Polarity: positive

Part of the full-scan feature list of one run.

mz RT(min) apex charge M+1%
969.564 15.48 8.1e1 1 74
737.433 15.48 8.1e1 - -
561.416 15.48 7.9e1 - -
475.300 15.48 7.4e1 - -
243.881 15.48 7.3e1 - -
690.424 15.48 6.5e1 - -
975.547 15.48 5.7e1 - -
182.959 15.48 5.6e1 - -
613.450 15.49 9.5e1 - -
751.380 15.49 8.8e1 - -
741.457 15.49 8.4e1 - -
491.450 15.49 7.8e1 - -
603.451 15.49 6.3e1 - -
826.541 15.50 6.0e1 - -
645.400 15.50 4.8e1 - -
714.466 15.51 1.1e2 - -
715.457 15.51 7.6e1 - -
814.540 15.51 6.3e1 - -
1001.561 15.51 5.2e1 - -
685.275 15.52 1.3e2 - -
742.479 15.52 6.0e1 - -
334.306 15.52 5.8e1 - -
991.553 15.52 5.5e1 - -
796.533 15.53 1.9e2 - -
571.463 15.53 8.4e1 - -
608.293 15.53 5.8e1 - -
993.562 15.53 5.8e1 - -
315.190 15.53 4.8e1 - -
980.607 15.54 1.4e2 - -
689.405 15.54 8.7e1 - -
663.382 15.54 7.1e1 - -
967.545 15.54 6.8e1 1 69
586.455 15.54 6.5e1 - -
821.490 15.55 2.0e2 - -
574.372 15.55 1.0e2 - -
654.257 15.55 6.5e1 - -
687.274 15.55 6.1e1 - -
221.150 15.55 5.1e1 - -
616.409 15.56 1.9e2 - -
631.409 15.56 1.1e2 - -
775.511 15.56 1.0e2 - -
770.535 15.56 1.0e2 - -
632.401 15.56 9.2e1 - -
603.438 15.56 8.0e1 1 42
575.388 15.56 7.1e1 - -
667.407 15.56 6.6e1 - -
654.265 15.56 5.6e1 - -
649.406 15.57 1.7e2 1 53
615.395 15.57 1.7e2 - -
316.197 15.57 8.5e1 - -
752.469 15.57 6.4e1 - -
963.588 15.57 5.5e1 - -
705.413 15.57 5.3e1 1 71
666.398 15.57 5.2e1 - -
181.120 15.58 1.9e2 - -
818.501 15.58 1.3e2 - -
587.456 15.58 1.1e2 - -
343.222 15.58 7.8e1 - -
709.372 15.58 7.6e1 - -
399.251 15.58 7.4e1 - -
291.190 15.58 6.6e1 - -
753.275 15.58 6.3e1 - -
893.558 15.58 5.2e1 - -
435.282 15.59 1.7e2 1 33
653.259 15.59 1.3e2 - -
632.414 15.59 1.1e2 - -
613.446 15.59 1.1e2 - -
519.365 15.59 1.1e2 - -
451.277 15.59 1.0e2 - -
571.454 15.59 7.9e1 - -
381.238 15.59 7.9e1 - -
603.448 15.59 7.7e1 1 43
839.558 15.59 7.6e1 - -
614.445 15.59 7.3e1 - -
520.361 15.59 6.9e1 - -
467.272 15.59 6.1e1 - -
704.420 15.59 5.3e1 - -
643.255 15.59 5.2e1 - -
497.289 15.59 5.0e1 - -
625.440 15.59 1.4e2 - -
787.488 15.59 1.4e2 - -
830.513 15.59 9.3e1 - -
672.413 15.59 8.1e1 - -
335.254 15.59 7.6e1 - -
749.404 15.59 7.5e1 - -
688.420 15.59 6.4e1 - -
793.499 15.59 5.1e1 - -
517.370 15.59 4.9e1 - -
656.274 15.59 4.9e1 - -
823.519 15.60 1.9e2 - -
844.489 15.60 1.0e2 1 62
838.559 15.61 1.5e2 - -
647.392 15.61 6.4e1 - -
243.882 15.61 5.2e1 - -
643.451 15.62 1.4e2 1 44
836.534 15.62 1.0e2 - -
775.492 15.62 8.4e1 - -
850.553 15.62 7.9e1 - -
626.441 15.62 6.1e1 - -
673.415 15.62 6.1e1 - -
721.397 15.62 5.9e1 - -
605.466 15.62 5.8e1 - -
597.473 15.63 5.9e1 - -
663.395 15.63 5.9e1 - -
607.287 15.64 1.1e2 - -
981.609 15.64 7.9e1 - -
784.566 15.64 8.2e1 - -
853.528 15.64 5.0e1 - -
846.492 15.64 4.8e1 - -
725.382 15.65 1.0e2 - -
685.276 15.65 1.0e2 - -
531.384 15.65 8.8e1 - -
728.463 15.65 8.7e1 - -
761.446 15.65 7.8e1 - -
781.514 15.65 7.3e1 - -
707.406 15.65 6.8e1 - -
720.434 15.65 5.9e1 - -
489.349 15.65 5.8e1 - -
647.408 15.66 1.6e2 1 46
729.368 15.66 1.3e2 - -
764.472 15.66 1.3e2 1 66
640.286 15.66 8.6e1 - -
889.408 15.66 8.1e1 - -
533.375 15.66 7.5e1 - -
666.423 15.66 7.2e1 - -
763.488 15.67 1.6e2 - -
665.404 15.67 1.5e2 - -
695.369 15.67 1.3e2 - -
515.364 15.67 1.3e2 - -
690.409 15.67 1.3e2 1 63
623.373 15.67 1.1e2 - -
727.457 15.67 1.1e2 - -
729.358 15.67 1.0e2 - -
711.348 15.67 9.5e1 - -
777.440 15.67 8.8e1 - -
701.283 15.67 8.5e1 - -
881.560 15.67 8.3e1 - -
717.269 15.67 7.9e1 - -
887.408 15.67 7.4e1 - -
715.465 15.67 7.3e1 - -
603.443 15.67 6.0e1 - -
758.442 15.67 5.2e1 - -
667.276 15.67 4.9e1 - -
842.551 15.68 1.7e2 - -
969.568 15.68 1.6e2 - -
768.535 15.68 1.2e2 - -
728.472 15.68 9.7e1 - -
531.392 15.68 9.6e1 - -
703.282 15.68 8.7e1 - -
719.278 15.68 7.9e1 1 38
309.237 15.68 7.6e1 - -
882.565 15.68 7.5e1 - -
673.277 15.68 7.3e1 1 42
712.448 15.68 6.9e1 - -
656.281 15.68 5.4e1 - -
614.479 15.68 4.9e1 - -
745.320 15.68 4.8e1 - -
672.420 15.69 7.7e1 - -
740.497 15.69 6.5e1 - -
543.389 15.69 6.4e1 - -
813.545 15.70 2.0e2 1 47
964.606 15.70 9.2e1 - -
691.268 15.70 7.0e1 1 47
603.454 15.70 5.8e1 - -
834.496 15.70 5.3e1 - -
988.611 15.70 1.8e2 1 63
818.501 15.70 7.6e1 - -
491.368 15.70 6.0e1 1 40
282.274 15.70 5.3e1 - -
1009.553 15.71 6.6e1 - -
844.558 15.71 5.7e1 - -
991.548 15.71 5.3e1 - -
816.518 15.72 2.0e2 - -
795.560 15.72 1.8e2 - -
617.429 15.72 1.1e2 - -
970.578 15.72 1.1e2 - -
636.261 15.72 1.0e2 - -
726.461 15.72 8.5e1 - -
687.275 15.72 7.7e1 - -
823.488 15.73 7.2e1 - -
659.244 15.74 1.6e2 1 41
753.272 15.74 8.3e1 - -
652.270 15.74 6.9e1 - -
1019.592 15.74 4.8e1 - -
797.520 15.75 1.6e2 - -
651.276 15.75 1.2e2 - -
975.563 15.75 9.3e1 1 57
726.448 15.75 8.7e1 - -
687.260 15.75 8.0e1 1 52
705.417 15.75 5.8e1 - -
650.270 15.75 4.9e1 - -
781.520 15.75 1.1e2 - -
653.266 15.75 1.0e2 - -
614.479 15.75 5.9e1 - -
971.583 15.75 5.3e1 - -
112.015 15.75 5.1e1 - -
293.243 15.76 1.6e2 - -
784.533 15.76 1.2e2 - -
675.440 15.76 6.7e1 1 67
679.366 15.76 6.1e1 - -
688.418 15.76 5.9e1 - -
978.571 15.76 4.9e1 - -
689.403 15.77 6.3e1 - -
608.288 15.78 7.1e1 - -
980.602 15.78 6.7e1 - -
777.430 15.78 6.7e1 - -
144.982 15.79 6.5e1 - -
720.437 15.80 9.4e1 - -
517.370 15.80 6.8e1 - -
423.212 15.80 5.7e1 2 66
792.472 15.81 1.8e2 - -
869.569 15.81 1.2e2 - -
807.528 15.81 1.1e2 - -
779.396 15.81 9.3e1 - -
705.420 15.81 8.5e1 - -
707.397 15.81 5.8e1 1 66
706.433 15.81 5.6e1 - -
848.503 15.81 2.0e2 - -
819.446 15.81 2.0e2 - -
745.450 15.81 1.9e2 1 66
797.425 15.81 1.6e2 - -
834.531 15.81 1.2e2 - -
503.338 15.81 1.2e2 1 35
515.361 15.81 1.1e2 1 36
870.556 15.81 1.0e2 1 62
724.399 15.81 9.6e1 - -
826.982 15.81 7.4e1 - -
861.501 15.81 6.6e1 - -
769.477 15.81 6.2e1 - -
593.277 15.81 5.9e1 - -
827.967 15.81 5.3e1 - -
676.432 15.81 4.9e1 - -
704.411 15.81 4.8e1 - -
335.254 15.82 1.9e2 1 28
891.583 15.82 1.8e2 1 51
837.456 15.82 1.4e2 - -
542.382 15.82 1.3e2 - -
727.439 15.82 1.2e2 1 69
870.549 15.82 1.1e2 - -
886.554 15.82 1.1e2 1 72
818.488 15.82 1.0e2 - -
725.387 15.82 9.0e1 - -
655.416 15.82 8.6e1 1 59
505.347 15.82 8.4e1 - -
545.381 15.82 7.6e1 - -
423.269 15.82 5.1e1 - -
913.419 15.83 1.9e2 1 43
718.432 15.83 1.7e2 - -
559.389 15.83 1.6e2 - -
547.395 15.83 1.5e2 1 41
837.466 15.83 1.5e2 - -
569.415 15.83 1.3e2 - -
894.579 15.83 1.1e2 1 57
877.538 15.83 1.1e2 - -
766.500 15.83 1.0e2 - -
489.344 15.83 8.0e1 - -
608.297 15.83 7.4e1 - -
507.390 15.83 6.7e1 - -
665.389 15.83 6.5e1 1 64
687.421 15.83 6.2e1 - -
896.564 15.83 5.7e1 - -
557.389 15.83 5.7e1 - -
269.174 15.83 5.4e1 - -
794.525 15.84 1.8e2 1 54
650.411 15.84 1.2e2 - -
849.510 15.84 8.8e1 - -
651.411 15.84 8.5e1 - -
735.470 15.84 8.2e1 - -
729.448 15.84 7.5e1 - -
349.227 15.84 7.3e1 - -
703.439 15.84 6.1e1 - -
637.402 15.84 4.9e1 - -
599.412 15.85 1.8e2 - -
559.396 15.85 1.5e2 - -
875.515 15.85 7.5e1 - -
726.455 15.85 7.4e1 - -
625.443 15.86 1.5e2 1 43
788.523 15.86 1.5e2 - -
689.406 15.86 9.0e1 - -
626.440 15.86 7.8e1 - -
383.251 15.86 6.4e1 - -
843.480 15.86 1.5e2 1 61
311.233 15.86 1.3e2 1 26
716.555 15.86 1.1e2 - -
615.415 15.86 1.0e2 - -
970.574 15.86 8.4e1 - -
779.529 15.86 5.0e1 - -
283.259 15.87 1.6e2 - -
643.452 15.87 1.2e2 1 47
797.550 15.87 9.6e1 - -
905.556 15.87 8.4e1 1 63
643.262 15.87 6.4e1 - -
967.560 15.87 5.9e1 - -
866.549 15.87 5.7e1 - -
391.282 15.87 5.2e1 - -
863.549 15.88 1.4e2 1 56
589.469 15.88 8.5e1 1 57
581.403 15.88 5.4e1 - -
550.624 15.88 4.8e1 - -
783.547 15.89 1.7e2 - -
717.388 15.89 8.3e1 - -
769.507 15.89 7.3e1 - -
717.560 15.89 6.3e1 - -
784.566 15.89 6.3e1 - -
963.595 15.89 4.9e1 - -
265.249 15.90 1.6e2 1 27
730.489 15.90 9.8e1 - -
313.264 15.90 6.4e1 - -
503.357 15.91 9.1e1 - -
860.504 15.91 4.9e1 - -
836.578 15.92 2.0e2 1 53
871.506 15.92 5.4e1 - -
892.601 15.92 4.8e1 - -
636.257 15.92 1.8e2 - -
747.452 15.92 1.4e2 - -
653.258 15.92 1.3e2 1 61
671.262 15.92 1.1e2 - -
821.465 15.92 1.1e2 - -
690.442 15.92 9.9e1 - -
725.361 15.92 9.6e1 - -
707.389 15.92 9.3e1 1 49
685.247 15.92 9.0e1 - -
754.499 15.92 8.8e1 - -
586.435 15.92 8.4e1 - -
641.269 15.92 6.1e1 - -
728.461 15.92 5.9e1 - -
687.256 15.92 5.5e1 - -
757.367 15.92 5.2e1 - -
647.397 15.92 5.0e1 - -
567.398 15.93 9.7e1 1 48
737.483 15.93 8.8e1 - -
614.465 15.93 8.2e1 - -
741.396 15.93 7.9e1 1 50
729.459 15.93 7.3e1 - -
527.366 15.93 5.6e1 - -
352.317 15.93 5.2e1 - -
670.253 15.94 9.7e1 - -
899.419 15.94 8.5e1 - -
897.428 15.94 7.6e1 1 54
778.504 15.94 6.4e1 - -
593.473 15.95 9.5e1 - -
753.277 15.95 8.0e1 - -
954.558 15.95 6.4e1 - -
656.279 15.95 5.1e1 - -
703.258 15.95 4.8e1 1 61
649.401 15.96 1.9e2 - -
317.207 15.96 1.8e2 - -
383.252 15.96 1.5e2 1 31
616.406 15.96 1.5e2 - -
434.279 15.96 5.1e1 - -
435.283 15.97 1.7e2 1 32
939.583 15.97 1.1e2 1 49
316.198 15.97 1.1e2 - -
632.403 15.97 9.0e1 - -
689.418 15.97 7.6e1 - -
631.392 15.97 7.0e1 - -
343.224 15.97 6.6e1 - -
467.274 15.97 6.1e1 - -
436.282 15.97 5.3e1 - -
667.419 15.97 5.0e1 - -
645.263 15.97 1.3e2 1 42
451.279 15.97 1.1e2 - -
650.413 15.97 1.1e2 1 58
665.397 15.97 1.0e2 - -
313.271 15.97 8.4e1 - -
291.192 15.97 6.8e1 - -
315.191 15.97 6.3e1 - -
343.218 15.97 6.1e1 - -
520.345 15.97 5.0e1 - -
953.556 15.98 1.2e2 - -
660.425 15.98 1.2e2 - -
381.238 15.98 9.6e1 - -
626.277 15.98 5.6e1 - -
382.243 15.98 4.9e1 - -
833.473 15.99 2.0e2 - -
660.417 15.99 1.3e2 - -
573.480 15.99 1.0e2 - -
841.566 15.99 5.3e1 - -
796.523 16.00 8.0e1 - -
310.731 16.00 5.5e1 - -
709.362 16.00 4.8e1 - -
787.483 16.01 1.1e2 - -
293.281 16.02 8.6e1 - -
586.448 16.02 5.5e1 - -
815.505 16.03 7.7e1 - -
593.267 16.03 6.0e1 1 40
911.519 16.03 5.4e1 - -
814.512 16.03 1.5e2 - -
897.405 16.03 6.3e1 - -
967.573 16.03 5.1e1 1 50
834.563 16.04 2.0e2 1 60
889.569 16.04 1.7e2 1 62
820.527 16.04 1.1e2 - -
108.906 16.04 7.8e1 - -
728.455 16.04 6.5e1 - -
895.409 16.04 6.0e1 - -
850.552 16.04 5.1e1 1 50
866.526 16.04 5.1e1 - -
785.453 16.05 2.0e2 1 58
705.386 16.05 1.1e2 1 59
